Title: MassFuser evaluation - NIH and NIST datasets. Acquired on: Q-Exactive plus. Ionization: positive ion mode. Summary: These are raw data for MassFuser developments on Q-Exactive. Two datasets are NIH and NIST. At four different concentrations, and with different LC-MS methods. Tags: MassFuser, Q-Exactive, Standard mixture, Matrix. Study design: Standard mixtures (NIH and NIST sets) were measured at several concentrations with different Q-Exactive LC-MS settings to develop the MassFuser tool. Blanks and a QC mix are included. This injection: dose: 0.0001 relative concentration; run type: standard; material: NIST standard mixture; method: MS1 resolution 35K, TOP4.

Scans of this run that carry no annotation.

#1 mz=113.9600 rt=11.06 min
#m/z  Intensity [%]
55.935  5
62.024  5
71.029  100
71.930  5
72.937  24
80.035  20
90.001  13
90.948  9
91.001  17
96.081  6
99.006  7
100.006  5
100.024  4
113.964  3

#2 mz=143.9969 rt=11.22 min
#m/z  Intensity [%]
56.965  12
62.929  5
70.013  18
79.018  100
81.014  3
84.960  42
85.040  9
88.023  49
102.970  8
103.956  4
116.972  7
120.981  3
121.966  37
122.019  23

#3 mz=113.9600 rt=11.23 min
#m/z  Intensity [%]
55.935  5
62.024  3
71.029  100
71.930  5
72.937  21
80.035  19
90.001  14
90.948  9
91.001  15
92.000  3
96.081  4
99.006  7
100.006  6
100.024  3

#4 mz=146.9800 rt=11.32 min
#m/z  Intensity [%]
64.928  15
83.013  3
84.960  8
88.953  4
97.008  3
105.954  9
118.967  4
122.019  5
123.964  100
124.015  37
142.026  5
146.981  5

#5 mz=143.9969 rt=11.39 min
#m/z  Intensity [%]
56.965  10
62.930  4
70.013  19
79.018  100
81.014  4
84.960  40
85.040  9
88.023  48
102.970  9
103.956  4
116.972  6
120.981  3
121.966  35
122.019  22

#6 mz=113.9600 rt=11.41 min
#m/z  Intensity [%]
55.935  6
62.024  6
71.029  100
71.930  5
72.937  21
80.035  19
90.001  15
90.948  10
91.001  19
96.081  4
99.006  11
100.006  6
100.024  3
113.964  3

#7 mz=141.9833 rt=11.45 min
#m/z  Intensity [%]
56.965  6
70.013  18
79.018  100
88.023  49
97.028  2
113.964  6
118.968  5

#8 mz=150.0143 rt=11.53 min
#m/z  Intensity [%]
67.935  82
72.938  23
100.024  47
105.004  22
105.034  25
113.964  38
122.019  62
125.961  20
126.972  83
128.019  100
140.951  45
144.983  55
146.030  21
150.014  64

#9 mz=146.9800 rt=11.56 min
#m/z  Intensity [%]
64.928  14
84.960  8
105.954  10
118.967  4
122.020  4
123.964  100
124.015  36
142.026  3
146.981  3

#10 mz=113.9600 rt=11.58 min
#m/z  Intensity [%]
55.935  6
62.024  4
71.029  100
71.930  6
72.937  22
80.035  19
90.001  17
90.948  8
91.001  22
96.081  4
99.006  9
100.006  7
100.024  4
113.963  4

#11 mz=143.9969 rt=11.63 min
#m/z  Intensity [%]
56.965  9
62.929  5
70.013  17
79.018  100
80.016  2
81.015  3
84.960  29
85.040  6
88.023  48
102.970  6
103.956  3
116.972  6
121.966  28
122.019  15

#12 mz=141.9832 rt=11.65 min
#m/z  Intensity [%]
56.965  6
70.013  19
72.937  3
79.018  100
88.023  49
90.948  2
97.029  2
113.964  9
118.967  9
131.974  3

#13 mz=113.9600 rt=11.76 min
#m/z  Intensity [%]
55.935  5
62.024  4
71.029  100
71.930  6
72.937  20
80.035  16
90.001  16
90.948  7
91.001  17
96.081  4
99.006  6
100.006  5
100.024  4
113.964  3

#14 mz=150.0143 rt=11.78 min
#m/z  Intensity [%]
67.935  84
72.938  24
100.024  43
105.003  25
113.964  42
122.020  54
126.972  100
128.019  96
130.967  27
131.975  26
140.951  37
144.983  49
146.030  23
150.015  64

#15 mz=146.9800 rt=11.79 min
#m/z  Intensity [%]
64.928  14
84.960  9
105.954  9
118.967  5
122.019  5
123.964  100
124.015  34
142.026  4
146.981  5

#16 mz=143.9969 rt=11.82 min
#m/z  Intensity [%]
56.965  10
62.929  4
70.013  18
79.018  100
81.014  3
84.960  31
85.040  8
88.023  45
102.970  6
103.956  4
116.972  6
120.981  3
121.966  34
122.019  17

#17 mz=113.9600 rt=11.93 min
#m/z  Intensity [%]
55.935  5
62.024  5
71.029  100
71.930  5
72.937  17
80.035  21
90.001  16
90.948  9
91.001  18
92.000  3
96.081  3
99.006  7
100.006  7
100.024  5

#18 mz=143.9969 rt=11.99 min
#m/z  Intensity [%]
56.965  8
59.061  2
62.929  5
70.013  17
79.018  100
81.014  3
84.960  30
85.040  8
88.023  50
102.970  6
103.956  3
116.972  7
121.966  34
122.019  16

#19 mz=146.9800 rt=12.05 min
#m/z  Intensity [%]
64.928  15
83.013  3
84.960  6
105.954  11
118.968  4
122.019  3
123.965  100
124.015  33
146.981  5

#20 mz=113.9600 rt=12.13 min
#m/z  Intensity [%]
55.935  4
62.024  5
71.029  100
71.930  5
72.937  17
80.035  21
81.996  3
90.001  16
90.948  8
91.001  17
96.081  3
99.006  10
100.006  6
100.024  4

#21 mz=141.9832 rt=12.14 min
#m/z  Intensity [%]
56.965  7
70.013  18
72.937  2
79.018  100
88.023  47
113.964  6
118.967  6
131.974  2

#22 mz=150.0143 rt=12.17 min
#m/z  Intensity [%]
67.935  83
72.938  20
100.025  33
105.034  20
113.964  41
122.020  42
126.972  100
128.019  90
130.966  22
131.974  29
140.951  39
144.983  44
146.975  24
150.015  44

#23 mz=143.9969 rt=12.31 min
#m/z  Intensity [%]
56.965  10
59.061  2
62.929  5
70.013  19
79.018  100
81.015  3
84.960  22
85.040  6
88.023  50
102.970  4
103.956  3
116.972  4
121.966  31
122.019  12

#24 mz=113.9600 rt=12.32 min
#m/z  Intensity [%]
55.935  5
62.024  4
71.029  100
71.930  6
72.937  19
80.035  20
90.001  19
90.948  7
91.001  21
92.000  2
96.081  3
99.006  10
100.006  8
100.024  3

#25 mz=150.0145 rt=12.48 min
#m/z  Intensity [%]
67.935  81
100.024  32
105.034  18
113.964  40
122.019  38
122.969  21
125.961  16
126.972  100
128.019  95
130.966  21
131.974  23
140.951  39
144.983  44
150.014  34

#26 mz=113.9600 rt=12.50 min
#m/z  Intensity [%]
55.935  5
62.024  4
71.029  100
71.930  5
72.937  21
80.035  18
90.001  19
90.948  9
91.001  21
96.081  3
99.006  11
100.006  8
100.024  5
113.964  4

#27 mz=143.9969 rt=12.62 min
#m/z  Intensity [%]
56.965  10
62.930  7
70.013  20
79.018  100
81.014  3
84.960  34
85.040  11
88.023  48
102.970  6
103.956  5
116.972  8
117.980  3
121.966  51
122.019  16

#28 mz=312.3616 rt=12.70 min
#m/z  Intensity [%]
57.070  1
71.086  1
85.101  1
91.054  29
109.102  1
149.024  14
172.206  4
195.073  1
248.900  1
288.925  2
301.095  1
312.362  100

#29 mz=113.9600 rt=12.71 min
#m/z  Intensity [%]
55.935  5
62.024  4
71.029  100
71.930  5
72.937  21
79.054  3
80.035  20
90.001  19
90.948  9
91.001  20
96.081  3
99.006  12
100.006  7
100.024  3

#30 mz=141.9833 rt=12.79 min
#m/z  Intensity [%]
56.965  7
70.013  17
72.937  3
79.018  100
88.023  51
97.028  2
113.964  10
116.972  3
118.968  9
131.974  3

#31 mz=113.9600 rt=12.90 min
#m/z  Intensity [%]
55.935  4
62.024  4
71.029  100
71.930  6
72.937  21
80.035  20
90.001  21
90.948  10
91.001  22
92.000  3
96.081  3
99.006  14
100.006  7
100.024  3

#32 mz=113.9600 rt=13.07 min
#m/z  Intensity [%]
55.935  3
62.024  5
71.029  100
71.930  6
72.938  24
80.035  22
90.001  22
90.948  9
91.001  19
96.081  3
99.006  9
100.006  9
100.024  3
113.964  3

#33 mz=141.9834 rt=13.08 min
#m/z  Intensity [%]
56.965  7
70.013  19
72.937  2
79.018  100
88.023  50
113.964  8
118.967  9
131.974  3

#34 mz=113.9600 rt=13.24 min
#m/z  Intensity [%]
55.935  3
62.024  4
71.029  100
71.930  6
72.937  19
80.035  22
90.001  19
90.948  8
91.001  24
92.000  3
96.081  3
99.006  9
100.006  7
100.024  3

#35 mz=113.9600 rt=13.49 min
#m/z  Intensity [%]
55.935  5
62.024  6
71.029  100
71.930  7
72.937  23
80.035  18
90.001  23
90.948  8
91.001  20
99.006  10
100.006  8
100.024  3
108.958  2
113.964  3

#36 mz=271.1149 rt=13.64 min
#m/z  Intensity [%]
84.960  7
238.230  8
271.116  100

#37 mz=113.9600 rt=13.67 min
#m/z  Intensity [%]
55.935  4
62.024  4
71.029  100
71.930  8
72.938  23
80.035  21
90.001  28
90.948  10
91.001  24
96.081  4
99.006  14
100.006  10
100.025  4
113.964  3

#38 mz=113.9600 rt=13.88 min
#m/z  Intensity [%]
55.935  4
62.024  5
71.029  100
71.930  5
72.937  21
80.035  16
81.996  2
90.001  22
90.948  8
91.001  24
99.006  14
100.006  8
100.024  4
113.964  2

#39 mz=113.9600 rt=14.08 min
#m/z  Intensity [%]
55.935  4
62.024  4
71.029  100
71.930  6
72.937  20
79.055  2
80.035  19
81.996  2
90.001  22
90.948  10
91.001  19
99.006  16
100.006  10
100.024  3

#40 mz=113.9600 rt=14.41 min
#m/z  Intensity [%]
55.935  5
62.024  5
71.029  100
71.930  8
72.937  19
80.035  19
90.001  25
90.948  9
91.001  24
99.006  21
100.006  7
100.024  3
113.964  3

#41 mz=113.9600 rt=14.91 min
#m/z  Intensity [%]
55.935  4
71.029  100
71.930  6
72.081  3
72.937  16
73.076  3
80.035  21
90.001  27
90.948  8
91.001  25
99.006  14
100.006  13
100.025  3
113.964  3

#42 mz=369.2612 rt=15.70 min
#m/z  Intensity [%]
90.976  6
91.119  5
124.087  8
184.074  7
201.969  5
291.290  5
369.262  100

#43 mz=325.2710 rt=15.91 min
#m/z  Intensity [%]
72.975  4
81.078  5
108.070  5
170.015  4
261.894  21
325.271  100

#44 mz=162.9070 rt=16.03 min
#m/z  Intensity [%]
72.937  10
80.945  17
84.960  100
105.034  89
105.906  13
113.964  17
116.966  18
121.016  24
139.027  12
139.983  97
158.961  16

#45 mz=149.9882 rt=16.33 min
#m/z  Intensity [%]
67.935  83
72.937  29
86.026  13
91.054  22
100.024  38
109.076  40
110.084  20
113.964  63
126.972  100
128.019  52
131.974  36
140.951  52
144.983  51
146.975  21

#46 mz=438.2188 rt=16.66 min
#m/z  Intensity [%]
55.935  17
72.937  27
90.948  20
113.964  62
128.963  12
129.971  15
131.987  22
141.959  100
142.008  14
151.977  14
159.969  91
188.013  14
266.168  13
310.159  68

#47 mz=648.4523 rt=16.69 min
#m/z  Intensity [%]
55.935  41
71.929  12
72.937  11
90.948  37
113.976  12
128.964  11
129.971  26
131.987  30
151.977  27
185.998  28
188.013  15
310.158  100
329.177  29
347.188  11

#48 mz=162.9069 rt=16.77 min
#m/z  Intensity [%]
83.902  13
84.960  60
90.977  16
105.034  100
113.964  55
116.966  23
117.979  16
121.016  50
139.027  51
139.982  85

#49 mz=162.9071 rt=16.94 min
#m/z  Intensity [%]
71.931  17
71.940  16
84.960  47
105.034  100
113.964  28
117.980  22
121.016  74
122.072  22
128.951  22
139.027  41
139.983  99

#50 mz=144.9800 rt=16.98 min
#m/z  Intensity [%]
59.061  2
62.929  13
81.015  2
84.960  3
85.040  5
103.956  11
116.972  3
118.968  2
121.966  100
144.982  3

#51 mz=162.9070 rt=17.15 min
#m/z  Intensity [%]
72.937  19
84.960  96
105.033  100
121.016  70
122.071  24
139.026  30
139.982  87

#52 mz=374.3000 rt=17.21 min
#m/z  Intensity [%]
90.977  32
137.851  5
158.964  10
200.793  5
273.331  5
374.304  100

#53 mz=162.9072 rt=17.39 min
#m/z  Intensity [%]
72.919  14
84.960  24
90.977  18
105.034  100
113.965  28
116.966  20
116.973  18
119.976  17
121.017  34
139.028  24
139.982  27

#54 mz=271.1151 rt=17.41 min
#m/z  Intensity [%]
51.992  3
57.070  6
71.086  6
86.007  4
97.101  5
128.019  3
129.002  3
191.996  9
207.193  3
225.109  5
271.115  100

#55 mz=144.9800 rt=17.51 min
#m/z  Intensity [%]
62.929  16
85.040  5
103.956  11
116.972  3
118.968  2
121.966  100
144.982  4

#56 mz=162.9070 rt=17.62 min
#m/z  Intensity [%]
72.938  14
84.960  62
90.977  18
104.917  18
105.034  100
121.016  31
139.027  22
139.982  63

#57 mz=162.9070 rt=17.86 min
#m/z  Intensity [%]
90.977  14
105.034  100
113.964  21
117.980  15
119.975  19
121.016  61
122.071  16
131.983  16
139.027  31
140.082  17

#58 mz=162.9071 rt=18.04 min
#m/z  Intensity [%]
50.940  24
73.878  23
80.947  20
83.866  24
90.977  24
105.034  100
113.964  50
117.980  23
121.017  99
121.075  21
139.028  33
141.035  24
161.166  20

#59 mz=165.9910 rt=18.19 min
#m/z  Intensity [%]
83.061  7
84.045  4
84.960  94
102.970  20
107.060  8
115.964  15
116.972  4
120.981  8
124.087  100
125.071  8
125.082  10
133.975  5
143.997  5
148.087  13

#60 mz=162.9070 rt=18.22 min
#m/z  Intensity [%]
54.024  11
66.910  12
67.982  12
84.884  13
90.977  18
105.034  100
112.967  12
116.973  13
121.016  65
139.027  61

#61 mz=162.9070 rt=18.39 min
#m/z  Intensity [%]
55.998  15
63.885  20
82.043  17
84.960  17
105.034  100
107.085  19
113.963  25
116.972  24
121.016  77
122.072  19
124.079  19
128.099  21
139.027  79

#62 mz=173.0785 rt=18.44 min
#m/z  Intensity [%]
72.938  4
90.948  20
107.951  6
108.958  4
125.961  7
130.061  25
130.966  15
131.082  8
131.930  6
148.977  31
149.941  12
149.961  7
149.980  4
173.079  100

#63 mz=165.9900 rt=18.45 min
#m/z  Intensity [%]
81.042  4
83.060  8
84.045  6
84.960  69
102.970  13
107.060  10
115.964  16
120.981  6
124.087  100
125.071  10
125.082  12
133.975  5
143.997  4
148.087  14

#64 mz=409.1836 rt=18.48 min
#m/z  Intensity [%]
57.070  49
59.991  16
73.029  3
75.088  2
89.060  3
90.976  5
116.053  80
155.061  3
172.116  100
204.088  26
269.875  3

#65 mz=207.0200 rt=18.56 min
#m/z  Intensity [%]
80.948  3
84.960  20
115.964  100
116.972  2
124.087  2
133.975  28
143.997  5
148.087  3
156.991  4
165.114  15
165.991  9
166.097  4
184.001  14
190.097  3

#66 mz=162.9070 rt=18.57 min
#m/z  Intensity [%]
90.977  74
102.879  15
105.034  99
113.964  21
117.980  26
121.016  100
121.076  29
122.071  27
129.992  20
139.027  98
158.194  16

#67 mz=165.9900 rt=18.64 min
#m/z  Intensity [%]
81.042  4
83.061  8
84.045  5
84.960  56
102.970  11
107.060  9
115.964  15
116.972  5
124.087  100
125.071  9
125.082  11
133.975  4
143.997  3
148.087  16

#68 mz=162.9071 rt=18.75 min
#m/z  Intensity [%]
81.070  13
90.977  37
105.034  100
121.016  76
139.027  58
161.086  17

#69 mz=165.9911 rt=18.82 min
#m/z  Intensity [%]
59.061  3
81.043  5
83.061  7
84.045  5
84.960  42
102.970  9
107.060  10
115.964  13
116.972  5
124.087  100
125.071  9
125.082  11
133.975  4
148.087  15

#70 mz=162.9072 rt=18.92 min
#m/z  Intensity [%]
49.999  12
59.033  15
90.977  37
105.034  81
111.918  17
117.980  17
121.016  100
122.071  23
131.974  18
139.027  88
142.983  17

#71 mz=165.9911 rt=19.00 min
#m/z  Intensity [%]
59.061  3
81.042  4
83.061  7
84.045  4
84.960  36
102.970  6
107.060  10
115.964  12
120.981  3
124.087  100
125.071  10
125.082  12
148.087  15
149.071  3

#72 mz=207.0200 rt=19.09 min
#m/z  Intensity [%]
80.948  6
84.960  9
115.964  100
116.972  3
124.087  4
133.975  30
143.997  4
148.087  4
156.991  4
165.114  14
165.991  8
166.098  6
184.002  14
190.098  4

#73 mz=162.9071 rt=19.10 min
#m/z  Intensity [%]
90.977  25
94.065  14
105.034  74
113.964  19
121.016  97
122.071  29
123.078  22
139.027  100

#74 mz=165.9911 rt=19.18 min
#m/z  Intensity [%]
59.061  3
81.043  3
83.061  9
84.044  5
84.960  29
102.970  5
107.061  8
115.964  13
116.972  4
124.087  100
125.071  11
125.082  10
133.974  3
148.087  17

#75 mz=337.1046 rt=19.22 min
#m/z  Intensity [%]
80.948  15
90.977  7
95.085  6
103.855  5
181.803  5
184.889  11
337.105  100

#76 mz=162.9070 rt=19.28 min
#m/z  Intensity [%]
55.063  9
90.977  28
105.034  50
121.016  100
122.072  16
132.991  13
139.027  60

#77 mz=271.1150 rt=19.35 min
#m/z  Intensity [%]
124.087  3
165.091  3
271.115  100

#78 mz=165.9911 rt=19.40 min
#m/z  Intensity [%]
81.043  4
83.061  7
84.045  4
84.960  23
102.970  5
107.060  8
115.964  13
116.972  3
124.087  100
125.071  8
125.082  12
133.975  4
148.087  13
149.071  3

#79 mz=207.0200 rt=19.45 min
#m/z  Intensity [%]
80.948  6
84.960  8
115.964  100
116.972  4
124.087  3
133.975  31
143.997  3
148.087  4
156.991  5
165.114  12
165.991  12
166.098  5
184.002  15
190.098  3

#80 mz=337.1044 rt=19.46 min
#m/z  Intensity [%]
54.951  4
80.948  13
82.945  7
95.085  6
130.053  5
166.172  5
184.889  21
201.782  5
308.369  5
337.104  100

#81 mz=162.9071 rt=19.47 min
#m/z  Intensity [%]
88.109  11
90.977  61
105.034  55
110.032  12
111.143  13
112.968  17
113.964  14
117.980  17
121.016  100
121.076  13
122.072  21
139.027  69
140.082  19

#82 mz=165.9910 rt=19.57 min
#m/z  Intensity [%]
59.061  3
81.043  4
83.061  9
84.045  5
84.960  21
102.970  4
107.060  9
115.964  16
116.972  5
124.087  100
125.071  11
125.082  13
133.975  3
148.087  17

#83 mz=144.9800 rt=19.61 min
#m/z  Intensity [%]
62.930  15
85.040  2
103.956  10
116.972  2
121.966  100
144.982  4

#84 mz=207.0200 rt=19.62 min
#m/z  Intensity [%]
80.948  7
84.960  4
115.964  100
116.972  4
124.087  3
133.975  31
138.980  2
148.087  4
156.991  4
165.114  10
165.991  9
166.097  4
184.002  12

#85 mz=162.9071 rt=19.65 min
#m/z  Intensity [%]
90.977  65
105.034  60
116.972  21
117.980  14
121.017  95
121.076  21
122.071  64
129.975  16
139.027  100

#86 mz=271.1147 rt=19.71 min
#m/z  Intensity [%]
61.897  2
64.977  2
80.948  3
124.087  2
135.003  5
214.832  2
230.140  8
271.115  100

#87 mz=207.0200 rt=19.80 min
#m/z  Intensity [%]
80.948  7
84.960  3
115.964  100
116.973  4
124.087  2
133.975  30
148.087  3
156.991  5
165.114  9
165.991  8
184.002  12

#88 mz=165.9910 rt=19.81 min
#m/z  Intensity [%]
59.061  3
81.043  3
83.061  8
84.045  6
84.960  13
102.970  3
107.060  8
115.964  16
116.972  4
124.087  100
125.071  8
125.082  12
133.974  5
148.087  15

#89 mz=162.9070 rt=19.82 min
#m/z  Intensity [%]
72.045  14
90.977  100
105.034  50
117.980  60
121.016  98
122.071  30
122.084  26
123.079  17
131.974  15
136.087  15
139.027  96

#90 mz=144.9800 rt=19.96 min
#m/z  Intensity [%]
62.929  16
103.956  11
116.972  3
121.966  100
144.982  4

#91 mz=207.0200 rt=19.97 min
#m/z  Intensity [%]
80.948  7
84.960  3
115.964  100
116.973  3
124.087  3
133.975  35
148.087  3
156.991  4
165.114  12
165.991  10
166.098  3
184.002  13
190.098  3
